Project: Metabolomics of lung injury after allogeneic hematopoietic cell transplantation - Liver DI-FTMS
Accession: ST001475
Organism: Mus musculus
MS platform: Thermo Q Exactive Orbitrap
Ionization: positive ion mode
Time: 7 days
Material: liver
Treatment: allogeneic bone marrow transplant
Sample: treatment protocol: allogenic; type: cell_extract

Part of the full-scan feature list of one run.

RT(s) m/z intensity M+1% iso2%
412 270.279 6.4e5 - -
412 892.815 6.0e5 - -
412 849.651 5.9e5 - -
418 782.569 2.3e7 68 -
418 863.820 1.5e6 - -
418 918.870 7.8e5 - -
418 906.751 6.8e5 - -
418 847.644 6.2e5 - -
423 882.751 1.4e6 - -
423 793.555 1.0e6 - -
423 685.624 6.9e5 - -
423 890.805 6.2e5 - -
428 743.533 6.5e5 - -
434 917.867 7.5e5 - -
434 869.373 6.6e5 - -
434 931.824 6.1e5 - -
439 880.806 1.4e7 - -
439 928.832 1.4e6 - -
439 906.773 1.2e6 - -
439 933.855 9.6e5 - -
439 911.792 7.3e5 - -
439 944.770 6.7e5 - -
439 773.571 6.5e5 - -
444 795.631 3.1e6 - -
444 908.776 7.4e5 - -
450 819.631 2.8e6 - -
450 793.633 7.7e5 79 -
450 936.750 6.4e5 - -
455 888.800 9.8e5 - -
461 769.557 2.1e6 - -
461 173.449 1.4e6 - -
461 930.839 1.1e6 - -
461 244.263 6.7e5 - -
466 793.553 9.5e5 - -
466 933.856 6.6e5 - -
471 888.800 8.3e5 - -
493 805.664 6.3e5 - -
498 906.775 1.2e6 - -
498 947.789 9.1e5 - -
498 527.381 7.4e5 - -
504 782.569 2.3e7 - -
504 838.614 5.0e6 - -
504 795.634 3.3e6 - -
504 921.773 2.4e6 - -
504 888.800 8.5e5 - -
504 890.807 8.0e5 - -
504 932.855 6.9e5 - -
504 952.816 6.7e5 94 -
504 901.726 6.1e5 - -
509 776.638 8.8e5 79 -
509 525.374 6.5e5 - -
514 775.559 7.4e5 - -
514 860.770 6.0e5 - -
520 906.769 1.0e6 - -
530 783.573 1.5e7 - -
530 881.809 1.3e7 - -
530 928.832 1.4e6 - -
530 948.800 1.0e6 - -
530 640.603 6.9e5 - -
530 772.585 6.3e5 - -
530 869.373 5.9e5 - -
536 769.557 2.1e6 - -
541 948.798 8.1e5 - -
547 795.631 3.3e6 - -
547 863.825 1.9e6 - -
547 898.874 7.7e5 - -
547 886.765 6.9e5 - -
547 919.758 6.1e5 - -
552 782.569 2.3e7 70 -
552 899.789 1.5e7 - -
552 891.850 3.5e6 - -
552 882.750 1.4e6 - -
563 793.557 1.1e6 - -
563 888.801 1.0e6 - -
563 897.870 9.0e5 - -
563 915.860 7.4e5 - -
563 244.263 6.6e5 - -
563 928.760 6.2e5 - -
568 818.627 3.4e6 - -
568 911.792 7.0e5 - -
584 908.782 8.6e5 - -
590 897.868 7.9e5 - -
595 933.857 8.6e5 - -
595 525.375 6.6e5 - -
600 787.575 7.7e5 - -
